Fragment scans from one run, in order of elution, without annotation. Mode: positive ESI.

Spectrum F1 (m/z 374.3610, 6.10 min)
102.093;6.0
132.109;1.7
146.118;2.6
150.113;3.6
187.114;1.1
205.122;1.0
268.294;2.5
278.859;1.2
286.317;1.1
294.330;1.1
312.246;1.6
312.324;100.0
313.329;24.3
314.327;1.9
336.260;1.0
356.353;6.4
357.352;1.3
374.361;98.9

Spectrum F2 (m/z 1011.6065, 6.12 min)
155.010;4.8
260.051;2.9
266.283;20.5
267.286;3.5
284.294;14.6
285.295;2.9
315.268;5.0
364.260;3.7
389.303;28.4
390.308;6.8
402.297;2.7
420.285;13.5
421.292;2.9
438.296;100.0
439.300;23.5
440.301;3.7
469.270;3.9
574.312;9.5

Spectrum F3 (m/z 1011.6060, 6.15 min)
173.021;5.2
184.072;20.0
266.282;20.7
267.285;10.7
284.291;13.2
315.271;6.1
389.304;26.5
390.302;7.0
420.285;11.2
421.289;5.3
438.295;100.0
439.296;22.2
469.269;5.3
482.355;22.7
483.360;7.5
504.340;11.3
572.366;7.3
574.316;12.9

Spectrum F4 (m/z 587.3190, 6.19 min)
104.109;4.6
107.086;2.7
149.134;2.8
173.023;2.9
173.137;2.3
179.140;3.7
184.073;100.0
199.150;2.2
217.159;2.1
263.199;2.1
303.269;2.5
331.263;14.8
405.301;9.9
406.304;2.7
485.269;2.4
503.275;4.8
558.027;3.7
587.320;55.6

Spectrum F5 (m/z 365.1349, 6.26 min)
105.032;3.7
105.071;1.1
115.110;0.8
119.079;1.3
135.081;1.9
163.071;3.3
163.113;0.8
165.050;0.8
169.096;0.8
181.099;1.1
209.051;0.8
209.132;0.8
215.041;0.9
243.099;10.4
244.103;1.2
250.203;0.8
347.255;5.1
365.134;100.0

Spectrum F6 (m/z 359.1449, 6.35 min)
105.035;1.0
106.086;0.6
149.022;12.9
150.026;1.6
163.075;1.3
165.054;0.6
180.093;0.7
204.093;0.6
235.122;0.7
245.077;0.8
246.081;0.6
253.088;0.6
297.066;0.7
303.083;24.5
304.084;4.2
356.353;2.6
357.359;1.1
359.145;100.0

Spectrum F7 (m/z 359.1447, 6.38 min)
132.983;0.5
149.024;17.4
150.025;2.0
155.066;1.7
163.078;0.6
245.080;2.5
246.083;0.5
247.021;0.6
271.074;0.7
297.069;0.8
303.081;20.2
304.089;3.7
305.103;0.7
357.363;0.6
359.144;100.0

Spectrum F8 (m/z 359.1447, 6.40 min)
120.081;1.9
147.082;2.3
149.023;11.1
149.131;2.9
172.090;2.7
177.133;2.1
190.963;2.0
207.111;1.9
210.097;2.0
210.955;2.0
217.055;3.1
227.089;2.0
245.076;2.8
281.156;2.0
301.138;3.6
303.081;20.5
304.087;3.6
359.144;100.0

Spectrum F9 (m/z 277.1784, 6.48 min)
95.089;6.5
109.066;8.3
133.101;14.2
135.116;5.3
137.060;100.0
138.067;11.6
141.072;8.8
144.084;5.1
146.110;4.8
149.020;11.1
151.074;6.2
161.097;6.8
167.084;7.3
183.117;10.3
184.124;7.4
194.110;4.8
196.117;5.4
213.163;4.9

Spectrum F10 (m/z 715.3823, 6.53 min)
256.179;52.7
257.185;12.9
263.136;10.5
289.137;8.5
299.159;9.0
323.160;28.2
324.159;8.2
338.185;9.7
351.156;6.4
356.192;7.8
365.174;6.7
367.149;24.2
368.157;6.5
373.208;11.6
382.175;100.0
383.176;16.3
408.184;10.3
715.380;43.6

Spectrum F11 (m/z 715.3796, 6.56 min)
184.073;23.0
256.182;32.7
289.141;42.8
299.159;33.3
300.169;9.8
303.154;13.6
323.153;12.4
365.169;19.3
366.176;8.2
367.149;11.2
373.195;22.6
374.200;8.2
382.173;43.0
393.162;12.9
408.190;53.1
419.173;8.2
655.347;14.6
715.386;100.0

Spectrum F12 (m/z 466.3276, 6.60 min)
155.010;2.2
294.314;100.0
295.318;27.5
296.321;3.6
312.324;21.5
313.330;5.3
392.290;4.6
393.300;1.9
448.323;2.2
463.300;1.5
466.329;4.5

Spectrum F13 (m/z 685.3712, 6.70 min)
133.098;10.6
173.135;10.9
184.072;35.5
331.183;8.6
334.189;8.1
531.313;12.5
549.338;11.8
576.316;9.2
589.335;10.3
593.319;19.6
607.336;25.3
609.355;13.7
635.329;20.0
636.325;9.3
637.346;13.7
667.358;12.7
668.370;9.8
685.371;100.0

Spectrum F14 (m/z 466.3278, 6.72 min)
98.983;2.0
155.010;4.4
294.314;100.0
295.317;22.6
296.318;1.7
312.325;24.2
313.329;5.8
392.290;3.3
393.292;1.1
448.320;4.0
449.318;1.2
466.328;6.0

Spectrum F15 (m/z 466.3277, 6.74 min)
98.983;1.7
155.009;4.3
198.049;1.1
294.314;100.0
295.318;22.1
296.321;1.7
312.324;19.7
313.329;3.3
392.290;3.7
448.321;2.2
466.324;4.1

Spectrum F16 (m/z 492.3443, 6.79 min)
95.087;6.6
98.984;6.9
104.106;15.3
109.098;4.9
132.101;3.2
155.012;4.6
173.020;3.1
222.222;4.0
320.329;100.0
321.332;26.6
322.336;3.4
338.341;32.5
339.338;5.4
418.304;5.0
419.309;3.6
474.336;6.5
490.375;11.3
492.346;10.1

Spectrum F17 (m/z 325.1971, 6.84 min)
123.118;8.1
143.082;7.0
145.052;8.1
147.043;6.6
147.119;6.6
147.964;6.8
162.021;6.8
163.113;7.3
171.081;7.1
184.207;23.2
185.210;11.7
186.222;100.0
211.057;7.3
221.110;8.1
226.217;6.6
269.133;6.8
307.249;8.1
325.197;21.7

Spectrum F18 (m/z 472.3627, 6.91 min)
104.112;2.8
109.106;3.4
123.039;2.8
130.083;2.6
132.101;2.6
133.073;2.6
177.050;3.7
179.036;3.4
240.083;2.7
262.180;2.5
283.223;3.2
283.264;3.6
293.185;3.5
315.161;2.5
341.271;3.4
472.364;100.0

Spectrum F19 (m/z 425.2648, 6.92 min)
100.992;6.6
107.088;6.0
135.076;5.1
143.083;6.4
149.007;4.8
157.097;6.2
158.101;4.8
169.101;8.3
173.132;5.7
177.124;5.1
183.110;5.4
198.144;5.0
201.141;5.5
207.144;5.4
347.240;5.7
367.188;6.3
369.296;6.6
425.262;100.0

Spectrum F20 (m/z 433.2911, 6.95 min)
142.080;4.5
143.085;7.9
145.098;8.6
165.089;5.8
213.087;4.1
229.122;8.0
252.148;4.2
312.304;4.4
348.252;5.3
350.275;5.3
369.236;100.0
370.143;4.8
370.242;17.9
386.247;4.4
401.270;38.7
402.256;4.7
415.279;13.5
433.289;50.0

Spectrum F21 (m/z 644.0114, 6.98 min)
104.108;11.7
145.103;4.0
157.099;6.8
163.114;5.8
184.073;14.3
186.076;5.2
195.122;4.6
207.135;4.1
215.141;5.2
217.121;4.8
311.256;3.6
325.192;3.8
341.177;100.0
342.181;33.3
343.183;5.5
359.136;5.4
359.185;7.0
360.187;5.2

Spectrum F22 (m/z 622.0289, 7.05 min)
204.973;0.7
289.944;1.0
290.925;0.9
331.953;1.7
333.947;0.7
351.957;1.7
393.968;3.0
413.977;2.5
415.975;1.8
455.985;3.3
457.984;0.9
475.992;3.1
477.988;6.1
540.005;13.5
541.009;1.1
558.014;5.2
559.023;0.6
622.029;100.0

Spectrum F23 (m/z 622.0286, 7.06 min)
289.942;1.4
291.938;0.8
331.953;2.6
351.957;2.3
353.954;1.0
373.963;1.2
393.969;3.9
395.968;1.1
413.976;2.8
415.971;2.9
455.987;3.9
457.985;1.1
475.994;3.8
477.988;7.5
540.005;16.3
541.008;1.7
558.016;5.8
622.029;100.0

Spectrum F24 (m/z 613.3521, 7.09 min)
119.086;54.3
121.102;54.6
143.084;53.3
145.103;62.6
157.102;69.2
173.133;69.1
181.099;54.0
195.116;55.9
196.124;52.8
207.116;59.8
209.131;53.1
211.148;100.0
221.133;54.7
225.164;57.1
235.147;53.4
237.160;67.8
247.145;54.7
553.330;55.8

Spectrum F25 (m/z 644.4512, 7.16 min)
104.107;95.5
105.110;3.8
132.101;33.0
133.106;2.8
149.097;2.0
157.100;2.3
159.115;3.6
181.120;4.1
184.074;3.6
189.053;2.8
197.129;2.2
233.117;2.7
249.162;2.2
251.160;8.4
252.145;2.9
263.148;2.7
347.167;2.8
644.453;100.0

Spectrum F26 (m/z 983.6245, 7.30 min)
349.207;3.0
353.258;2.0
531.322;2.5
561.280;1.7
575.251;2.5
575.315;7.9
576.319;3.4
577.317;1.7
591.349;2.0
593.329;2.8
594.313;2.1
609.361;1.9
635.331;11.6
636.336;6.5
653.344;100.0
654.349;38.3
655.341;7.6
656.354;2.5

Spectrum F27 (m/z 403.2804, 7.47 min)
104.106;3.8
115.967;3.7
130.938;2.8
142.074;3.4
169.103;3.4
179.146;4.3
189.964;2.4
220.149;2.9
268.140;2.7
271.936;2.4
305.189;2.3
363.290;11.0
385.182;2.6
385.213;2.7
385.270;100.0
386.274;31.4
387.285;2.8
403.282;31.2

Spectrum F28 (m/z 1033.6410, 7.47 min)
385.273;4.7
386.277;1.1
403.280;24.7
404.284;5.2
501.268;1.3
561.295;1.3
575.310;7.2
576.315;2.7
591.340;1.1
593.331;2.3
594.325;1.7
609.351;1.3
635.327;3.8
636.335;2.5
653.209;1.2
653.345;100.0
654.347;47.8
655.354;7.9

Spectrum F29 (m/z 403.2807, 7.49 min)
105.071;6.3
132.989;4.2
137.098;4.6
157.103;4.4
184.070;4.0
185.113;4.3
207.121;4.5
221.135;5.1
229.985;4.7
246.923;4.6
326.801;4.2
353.959;4.9
363.285;11.6
385.184;4.2
385.272;100.0
386.273;19.4
387.273;8.2
403.279;58.2

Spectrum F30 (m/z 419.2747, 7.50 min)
97.068;2.8
155.011;3.8
172.108;3.2
184.071;3.7
191.113;2.9
193.129;3.9
217.118;6.8
218.103;3.7
218.122;5.5
261.151;2.4
267.156;12.4
303.193;9.3
321.201;14.9
324.208;3.0
359.248;2.9
377.270;3.6
404.334;2.4
419.274;100.0

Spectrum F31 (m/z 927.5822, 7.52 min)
365.190;1.2
371.217;1.9
431.237;6.3
431.306;1.8
432.242;1.2
459.235;1.6
459.305;3.3
460.319;1.3
519.259;6.8
519.328;100.0
520.332;31.6
521.336;6.9
867.562;3.6
868.565;2.3
869.564;1.2
909.568;5.1
910.579;2.1
927.581;83.8

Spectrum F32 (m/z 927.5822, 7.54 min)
184.072;2.0
371.213;2.5
431.237;12.8
431.314;1.9
432.250;1.9
459.233;3.9
459.306;5.4
460.316;1.7
519.328;100.0
520.276;2.8
520.332;37.5
521.331;7.5
849.550;1.5
867.560;5.9
868.558;2.5
909.570;3.8
910.586;3.3
927.582;73.5

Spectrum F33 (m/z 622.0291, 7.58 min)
289.940;1.1
290.929;1.0
291.937;0.8
331.953;2.1
351.960;1.8
353.953;0.8
393.971;3.4
395.964;0.7
413.976;2.7
415.971;2.2
455.986;2.8
457.981;1.0
475.992;4.2
477.988;6.0
540.006;15.2
541.004;1.4
558.017;5.5
622.028;100.0

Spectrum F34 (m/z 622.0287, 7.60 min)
287.945;0.9
289.941;1.2
290.928;1.1
291.939;1.1
331.954;2.5
351.958;1.7
353.954;0.8
393.969;3.9
413.975;2.6
415.971;2.4
455.988;3.4
457.982;1.4
475.993;3.9
477.988;6.2
540.005;16.1
541.008;1.9
558.017;5.3
622.029;100.0

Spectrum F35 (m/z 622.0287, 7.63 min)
289.942;0.9
311.944;1.0
331.952;1.8
333.946;0.9
351.959;1.5
373.965;0.8
393.970;3.9
413.977;2.0
415.972;2.5
455.985;3.4
457.981;1.1
475.991;4.0
477.989;5.2
478.993;0.8
540.005;15.8
541.007;1.5
558.016;4.8
622.029;100.0

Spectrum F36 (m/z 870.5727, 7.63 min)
104.107;32.2
104.136;0.7
105.111;1.2
132.101;17.6
133.104;2.2
134.107;0.8
161.106;0.9
178.108;4.0
184.047;0.9
184.072;6.9
231.166;1.0
249.186;0.7
277.178;3.2
278.179;2.0
542.346;0.7
544.363;1.6
826.596;1.6
870.573;100.0

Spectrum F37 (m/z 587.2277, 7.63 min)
455.217;5.8
456.234;6.5
482.207;13.9
483.232;9.9
484.219;10.4
485.227;4.9
488.216;5.4
499.211;3.2
500.223;5.4
501.232;4.5
511.213;26.5
512.219;12.3
513.192;6.4
527.214;15.5
528.199;6.7
543.241;15.6
544.251;5.2
587.227;100.0

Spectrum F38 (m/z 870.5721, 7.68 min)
104.107;32.9
105.111;5.5
111.124;4.6
132.103;23.2
151.109;4.2
178.108;7.5
179.102;5.4
184.073;75.0
203.177;5.1
231.175;9.5
277.178;9.9
286.084;4.8
411.281;5.9
540.347;4.8
808.502;4.3
866.577;4.4
867.571;10.1
870.574;100.0

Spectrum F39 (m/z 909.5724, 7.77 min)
184.073;2.5
431.310;1.5
441.225;2.9
459.306;25.0
460.241;0.9
460.310;6.8
461.311;1.0
473.252;4.4
474.254;1.4
501.247;7.6
502.247;1.9
503.252;0.9
755.429;1.1
849.552;9.4
850.561;5.1
851.554;1.5
891.564;1.1
909.572;100.0

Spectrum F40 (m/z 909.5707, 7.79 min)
184.073;4.6
399.214;1.4
431.309;2.1
441.220;3.2
459.246;2.1
459.307;30.6
460.256;1.4
460.310;13.2
461.315;2.0
473.251;6.6
474.254;2.7
501.244;13.9
502.250;3.4
755.441;2.2
849.549;11.6
850.556;4.8
851.555;1.6
909.571;100.0

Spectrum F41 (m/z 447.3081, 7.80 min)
145.062;0.8
146.101;0.8
168.099;1.0
173.131;0.8
177.115;0.9
183.021;0.8
281.146;0.8
289.201;0.8
383.250;4.8
384.258;0.9
415.195;1.0
415.279;34.7
416.201;1.0
416.283;8.3
417.299;7.1
418.302;1.6
445.288;2.4
447.307;100.0

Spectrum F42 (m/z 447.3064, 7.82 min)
132.104;0.6
133.103;0.6
137.059;0.6
178.133;0.5
361.267;2.2
362.278;0.9
363.279;1.2
383.253;6.8
384.255;2.1
385.264;2.4
387.279;0.6
400.250;0.7
415.176;0.8
415.280;26.0
416.283;7.1
417.293;6.6
445.289;2.1
447.307;100.0

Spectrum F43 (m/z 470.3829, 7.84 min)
107.087;3.5
121.101;3.7
149.132;3.6
165.090;3.8
165.128;4.6
177.126;14.0
178.125;2.9
181.158;4.5
191.143;3.3
197.151;4.1
209.154;11.4
229.176;3.4
305.211;3.5
329.242;3.3
361.273;100.0
362.275;25.0
363.279;5.0
393.296;5.4

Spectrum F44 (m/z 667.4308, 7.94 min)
184.069;13.2
185.127;6.2
206.967;5.5
247.128;6.2
273.156;5.0
355.074;6.6
442.289;6.0
455.292;5.5
477.987;5.3
540.003;7.3
608.320;5.0
622.028;54.0
623.030;11.5
624.019;5.2
635.414;5.2
637.428;20.6
665.398;5.0
667.431;100.0

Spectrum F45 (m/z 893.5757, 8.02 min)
140.073;4.4
184.074;20.8
219.105;3.2
365.193;4.1
425.230;6.7
426.215;3.7
431.298;3.8
431.321;4.1
433.216;7.8
483.327;4.6
485.247;37.4
486.254;6.9
631.452;6.2
739.437;3.3
833.553;11.2
834.572;8.5
835.538;4.2
893.576;100.0

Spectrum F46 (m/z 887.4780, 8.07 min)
184.072;15.1
313.266;6.8
317.172;28.2
318.176;6.3
349.198;14.2
353.255;9.6
391.212;14.8
579.269;9.2
617.225;11.3
629.440;100.0
630.443;39.1
631.446;10.8
661.463;40.3
662.476;11.6
855.401;7.3
855.457;26.1
856.466;12.6
887.474;7.4

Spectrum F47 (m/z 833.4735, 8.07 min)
135.082;7.2
137.060;16.2
147.112;7.4
184.074;78.5
185.074;6.6
203.177;8.7
231.172;6.8
249.182;50.0
277.179;100.0
278.178;17.1
295.191;14.0
313.273;94.6
314.275;21.0
315.273;8.9
351.217;19.7
539.296;7.5
589.440;36.5
590.447;21.5

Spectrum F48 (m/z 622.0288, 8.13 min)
269.937;1.0
289.941;1.7
290.928;1.5
331.953;2.3
351.960;1.4
353.952;1.0
391.972;1.1
393.970;4.6
413.976;2.3
415.973;2.7
455.988;3.3
457.986;1.4
475.995;3.8
477.990;7.5
540.007;16.4
541.010;2.3
558.015;5.5
622.030;100.0

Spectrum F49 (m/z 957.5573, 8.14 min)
106.047;3.1
127.040;5.2
184.069;4.9
309.239;4.0
310.245;4.5
333.232;3.4
359.258;5.3
393.250;3.1
467.219;3.9
655.233;3.1
655.325;12.1
656.296;3.7
656.343;10.8
681.337;3.3
791.468;3.4
795.498;3.4
955.525;4.0
957.561;100.0

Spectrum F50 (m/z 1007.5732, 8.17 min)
109.066;1.4
133.107;1.6
147.115;1.3
184.071;1.8
186.135;1.5
194.120;2.0
260.214;1.3
334.248;3.2
359.262;2.0
360.260;1.9
543.282;1.4
679.339;4.1
705.347;10.2
706.345;6.4
731.382;1.7
732.349;2.8
846.513;1.7
1007.572;100.0

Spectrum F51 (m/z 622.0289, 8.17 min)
287.947;1.0
289.943;1.1
291.938;1.0
331.951;1.9
351.960;1.4
353.951;1.1
373.965;0.8
393.967;4.0
413.976;2.5
415.970;2.5
455.984;4.1
457.981;1.2
475.993;4.0
477.988;6.9
540.005;17.0
541.010;1.8
558.017;5.7
622.028;100.0

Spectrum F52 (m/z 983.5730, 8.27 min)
229.214;2.2
286.226;2.5
335.257;2.5
336.258;4.3
347.086;2.2
417.301;2.9
681.356;15.1
682.353;8.0
683.363;2.8
705.350;6.1
706.340;2.2
815.474;2.6
821.553;2.6
979.532;5.1
980.546;3.1
980.609;2.8
981.557;10.2
983.585;100.0

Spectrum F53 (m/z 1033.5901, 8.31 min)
107.082;1.9
129.065;2.2
135.079;2.1
137.060;1.9
149.138;2.1
267.172;2.0
295.154;1.7
360.258;2.6
362.275;1.8
385.277;2.8
705.352;4.5
706.335;1.8
731.366;7.9
732.362;7.9
791.501;2.0
793.513;2.2
794.521;1.9
1033.586;100.0

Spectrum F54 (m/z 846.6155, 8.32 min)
104.108;17.4
132.100;10.8
149.100;10.2
159.116;11.8
161.130;9.4
184.071;33.2
189.127;8.2
197.132;9.8
215.183;16.3
359.259;10.8
385.268;23.7
796.581;22.5
797.582;8.9
814.586;39.2
815.586;24.1
816.594;9.4
828.609;15.2
846.612;100.0

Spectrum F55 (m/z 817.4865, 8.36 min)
97.028;0.6
131.087;0.7
161.132;0.8
173.130;0.6
184.073;1.1
185.041;0.7
243.082;3.7
331.226;0.9
359.257;0.7
493.283;0.6
515.260;24.4
516.264;6.6
517.267;1.3
521.309;0.6
543.291;21.7
544.296;6.2
545.299;1.5
817.487;100.0

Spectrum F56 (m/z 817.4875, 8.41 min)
145.049;1.2
157.102;0.9
159.115;1.4
179.105;1.0
184.072;5.6
185.042;1.8
201.039;1.0
243.081;3.8
359.258;1.2
360.254;0.9
515.262;21.5
516.213;1.2
516.264;9.3
517.261;1.6
521.313;0.9
543.290;19.2
544.293;8.2
817.488;100.0

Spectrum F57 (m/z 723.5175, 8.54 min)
639.421;1.4
640.428;0.8
661.516;6.7
662.517;2.5
663.490;1.7
664.493;0.9
723.517;100.0

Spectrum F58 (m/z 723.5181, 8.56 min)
161.131;2.5
184.072;3.7
252.229;2.5
274.257;2.0
469.278;2.7
470.284;3.8
491.250;2.6
528.480;2.0
609.414;2.2
639.419;2.1
640.410;2.4
661.509;8.8
662.521;4.2
663.504;2.4
719.471;2.0
720.470;6.5
721.485;4.5
723.518;100.0

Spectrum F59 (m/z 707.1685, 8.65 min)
184.071;7.1
199.105;3.8
223.061;4.8
224.061;6.6
225.043;9.4
227.032;4.8
285.007;6.6
287.003;4.8
299.059;11.6
300.059;6.3
344.996;4.3
355.076;6.3
356.073;9.7
357.062;8.0
359.032;11.2
361.027;9.4
429.092;4.9
707.168;100.0

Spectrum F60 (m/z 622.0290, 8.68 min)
269.936;1.0
287.949;0.9
289.942;1.2
329.958;0.9
331.952;2.0
351.958;1.7
393.970;3.4
413.976;2.7
415.970;2.5
455.986;3.4
457.977;1.2
475.993;4.8
477.989;7.2
478.984;0.9
540.007;15.6
541.004;1.6
558.016;5.9
622.029;100.0

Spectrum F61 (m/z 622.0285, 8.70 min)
289.941;1.3
290.923;0.9
331.953;1.7
351.959;1.7
353.953;1.4
373.963;0.9
393.971;4.1
395.969;1.0
413.974;2.8
415.971;2.4
455.987;3.5
457.981;1.6
475.994;3.5
477.987;6.2
540.006;15.5
541.008;1.7
558.015;5.6
622.029;100.0

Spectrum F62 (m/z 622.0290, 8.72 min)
287.948;1.2
289.943;1.4
291.937;1.2
331.953;2.4
351.960;2.1
353.954;1.1
393.970;4.3
395.963;1.0
413.975;2.8
415.972;2.4
455.986;4.1
457.983;1.0
475.994;5.4
477.991;7.3
540.006;15.6
541.007;1.9
558.014;5.3
622.029;100.0

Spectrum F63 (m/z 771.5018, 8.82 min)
115.044;6.2
145.084;4.2
165.126;3.9
173.018;4.6
205.121;4.2
276.265;6.6
285.239;5.3
396.133;4.1
437.338;3.9
443.145;3.9
447.290;4.1
469.227;7.0
469.272;50.6
470.275;4.0
501.119;3.9
543.293;16.4
769.560;5.8
771.502;100.0

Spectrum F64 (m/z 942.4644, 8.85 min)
197.056;3.1
243.090;3.7
259.181;4.7
268.824;3.6
275.127;3.4
285.821;3.8
297.050;3.2
381.317;3.3
433.191;4.7
464.347;3.4
469.069;3.4
501.279;3.1
774.454;4.6
774.547;100.0
775.563;43.0
776.554;11.3
778.579;3.3
823.383;3.4

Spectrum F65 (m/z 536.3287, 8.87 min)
147.115;5.8
163.149;3.5
177.006;3.6
252.987;3.0
253.042;97.9
254.046;12.0
271.053;4.0
282.282;13.8
285.236;2.9
309.035;2.6
309.104;100.0
310.107;16.8
327.117;5.4
365.165;92.3
366.172;17.5
367.176;2.7
421.227;10.5
499.272;5.6

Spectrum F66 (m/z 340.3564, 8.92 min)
102.090;9.4
107.089;3.5
112.116;3.4
121.103;4.2
125.026;3.0
128.108;3.6
137.117;3.5
142.129;3.4
158.153;3.1
163.127;3.6
164.983;3.0
228.213;3.3
242.239;3.1
256.260;5.3
297.275;3.0
322.316;4.8
323.148;2.9
340.354;100.0

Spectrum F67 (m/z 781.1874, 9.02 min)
167.056;5.7
184.074;13.4
223.061;9.9
224.065;6.1
225.046;5.0
285.007;7.5
287.004;4.3
299.061;13.1
300.062;5.8
301.066;6.3
355.067;22.3
356.068;12.9
357.070;11.9
358.068;7.0
359.026;7.1
361.024;4.7
373.094;5.9
781.186;100.0

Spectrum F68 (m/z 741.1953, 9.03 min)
149.044;12.3
167.054;43.1
225.044;27.6
239.095;30.5
240.094;8.3
281.049;21.3
285.007;9.0
299.061;100.0
300.062;29.4
301.056;16.4
344.977;15.4
355.067;21.1
359.027;47.3
360.026;11.9
361.024;7.8
415.036;16.9
416.029;6.9
417.025;7.3

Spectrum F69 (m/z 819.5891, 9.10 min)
163.110;5.0
184.072;11.4
190.902;4.2
197.205;6.1
201.130;5.2
209.068;5.0
209.114;5.6
209.178;4.2
284.818;7.6
295.169;5.4
469.034;5.2
799.597;5.4
802.582;5.7
816.607;11.0
817.362;5.2
817.488;6.5
817.566;8.9
819.591;100.0

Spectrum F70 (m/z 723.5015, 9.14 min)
164.926;2.7
203.051;5.4
209.079;3.1
225.034;2.7
269.255;2.8
285.237;5.0
311.254;2.8
313.176;3.9
448.291;3.1
469.275;35.7
470.192;3.1
470.279;8.3
495.285;15.0
496.291;4.3
497.300;5.2
551.329;3.7
607.381;2.8
723.499;100.0

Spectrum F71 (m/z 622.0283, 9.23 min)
287.948;1.2
289.944;1.1
329.956;0.8
331.955;2.0
351.959;1.8
373.958;0.9
393.967;3.3
395.965;1.2
413.974;2.7
415.969;2.1
455.987;3.8
457.981;1.1
475.993;3.1
477.987;6.1
540.005;15.9
541.008;2.2
558.016;4.9
622.029;100.0

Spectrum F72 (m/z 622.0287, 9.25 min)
125.992;1.0
287.947;1.2
289.941;1.3
291.939;0.9
331.949;2.0
351.958;2.0
353.952;1.4
393.969;4.8
413.978;2.2
415.969;2.4
455.988;2.6
457.981;1.3
475.995;3.1
477.988;6.2
540.006;16.0
541.002;1.7
558.016;5.4
622.028;100.0

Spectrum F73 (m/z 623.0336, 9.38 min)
289.939;7.7
291.933;6.3
331.948;10.6
351.959;8.7
353.954;8.8
393.970;26.3
395.959;6.8
413.970;16.9
415.969;14.4
455.984;24.9
457.987;5.9
475.989;20.5
477.985;42.6
478.983;6.7
540.001;100.0
541.001;8.8
558.013;40.6
623.029;83.5

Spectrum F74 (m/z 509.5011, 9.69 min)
123.083;12.4
186.047;7.0
190.907;7.1
193.084;6.4
204.031;7.3
206.080;6.7
226.217;26.4
226.896;6.8
254.246;100.0
255.253;26.6
271.271;22.8
282.278;76.3
283.283;24.6
299.311;13.8
303.836;9.6
310.306;18.3
318.794;6.8
343.154;9.0

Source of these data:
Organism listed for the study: Coral
MS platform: Q Exactive
Material: whole coral
Project: Coral Organelles
